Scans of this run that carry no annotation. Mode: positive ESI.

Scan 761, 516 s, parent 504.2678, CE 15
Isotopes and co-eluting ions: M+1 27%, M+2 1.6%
#1 504.2711/100
#2 304.8545/16
#3 322.8678/14
#4 199.0938/10
#5 213.1094/10
#6 289.9403/9
#7 254.8403/8
#8 375.1976/8
#9 300.8826/7
#10 302.9675/7
#11 344.2967/7
#12 184.8869/7
#13 418.3857/7
#14 335.2711/6
#15 344.8138/6
#16 465.2688/6
#17 175.0353/6
#18 383.7588/6

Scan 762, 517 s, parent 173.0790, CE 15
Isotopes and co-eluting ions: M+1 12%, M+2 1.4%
#1 132.0575/100
#2 140.0573/58
#3 128.0510/36
#4 159.0922/26
#5 145.1028/24

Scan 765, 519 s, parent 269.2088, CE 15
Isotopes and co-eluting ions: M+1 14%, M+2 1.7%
#1 125.1421/100
#2 147.0847/77
#3 216.0488/70
#4 141.0686/65
#5 254.1062/58
#6 199.0741/48
#7 264.7527/48
#8 148.0856/47
#9 121.0778/45
#10 231.9237/35

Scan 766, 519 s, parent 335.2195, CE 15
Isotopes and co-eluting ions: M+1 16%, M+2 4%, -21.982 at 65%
#1 212.1087/100
#2 135.0785/90
#3 186.9122/88
#4 276.1966/86
#5 184.8904/71
#6 182.0689/51
#7 295.1658/41
#8 246.0759/39
#9 296.2374/39
#10 302.7925/37
#11 213.1176/35
#12 250.8265/35
#13 275.7265/33
#14 251.8924/31
#15 279.0607/29

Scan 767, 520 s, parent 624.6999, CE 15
#1 624.6970/100
#2 527.2757/10
#3 569.2658/4
#4 463.2485/4
#5 595.2453/4
#6 312.8657/3
#7 542.8315/3
#8 596.0000/3
#9 426.8773/3
#10 620.8671/3
#11 379.8383/3
#12 612.0771/3
#13 444.7664/3
#14 216.9238/3
#15 500.5352/3
#16 584.8315/2
#17 585.5291/2
#18 292.6862/2

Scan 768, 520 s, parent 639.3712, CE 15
#1 639.3681/100
#2 244.8917/29
#3 182.9334/19
#4 322.8718/19
#5 580.7129/19
#6 596.0081/17
#7 385.1837/17
#8 595.3480/16
#9 100.9900/14
#10 135.0786/14
#11 390.8600/14
#12 423.7584/14
#13 535.3502/14
#14 436.8099/13
#15 471.8398/13
#16 599.2642/13
#17 403.8847/13
#18 396.7497/12

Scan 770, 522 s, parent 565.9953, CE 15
#1 565.9934/100
#2 278.1223/3
#3 522.6340/3
#4 461.0872/3
#5 544.1881/2
#6 362.8160/2
#7 265.0570/2
#8 242.0694/2
#9 556.6200/2
#10 332.3410/2
#11 458.8747/2
#12 252.8723/2
#13 351.0368/2
#14 414.2630/2
#15 346.3376/2
#16 538.5805/2
#17 102.9259/2
#18 199.7843/2

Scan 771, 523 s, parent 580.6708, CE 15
#1 580.6738/100
#2 226.9543/33
#3 536.9791/31
#4 529.2765/27
#5 398.7044/25
#6 551.9871/25
#7 380.0715/23
#8 413.3097/21
#9 304.1486/20
#10 455.7645/20
#11 440.7963/19
#12 347.1638/17
#13 545.0615/16
#14 426.7700/15
#15 481.3112/15
#16 242.8877/15
#17 227.2005/15
#18 308.8443/15

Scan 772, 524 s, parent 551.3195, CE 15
#1 551.3196/100
#2 477.9431/13
#3 531.7227/10
#4 349.1781/9
#5 350.1451/8
#6 195.9374/7
#7 202.1424/6
#8 514.7208/5
#9 174.9425/5
#10 273.1609/5
#11 243.1209/5
#12 326.8365/5
#13 393.2231/4
#14 371.2975/4
#15 309.1331/4
#16 505.2199/4
#17 228.8877/4
#18 474.3514/4

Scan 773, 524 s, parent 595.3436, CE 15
#1 120.9890/100
#2 222.9065/100
#3 317.1678/88
#4 184.8906/84
#5 346.8484/78
#6 548.8011/72
#7 463.7525/66
#8 304.8575/62
#9 334.3127/62
#10 142.9397/60
#11 530.5365/58
#12 238.8817/56
#13 362.7712/56
#14 374.8685/56
#15 312.8740/54
#16 401.1678/44
#17 241.1775/40
#18 346.9981/40

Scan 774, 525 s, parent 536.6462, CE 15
#1 536.6440/100
#2 508.0663/17
#3 411.1131/15
#4 435.2928/11
#5 281.0524/11
#6 170.9437/10
#7 266.8695/10
#8 322.0243/10
#9 338.7999/9
#10 445.7743/9
#11 229.1055/9
#12 244.8417/9
#13 246.8744/9
#14 385.1698/9
#15 279.1168/8
#16 299.0607/8
#17 334.1893/8
#18 470.1658/8

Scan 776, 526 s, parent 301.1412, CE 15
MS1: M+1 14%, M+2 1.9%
#1 242.8435/100
#2 291.0348/100
#3 114.8613/98
#4 165.9445/96
#5 155.1458/90
#6 210.8029/90
#7 265.8599/88
#8 274.2967/88
#9 126.0889/77
#10 235.8488/77
#11 262.7086/77
#12 272.8328/77
#13 132.1208/75
#14 212.9871/73
#15 194.8328/71
#16 204.7986/71
#17 286.0981/71
#18 146.1678/67

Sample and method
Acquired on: Waters SYNAPT G2-S
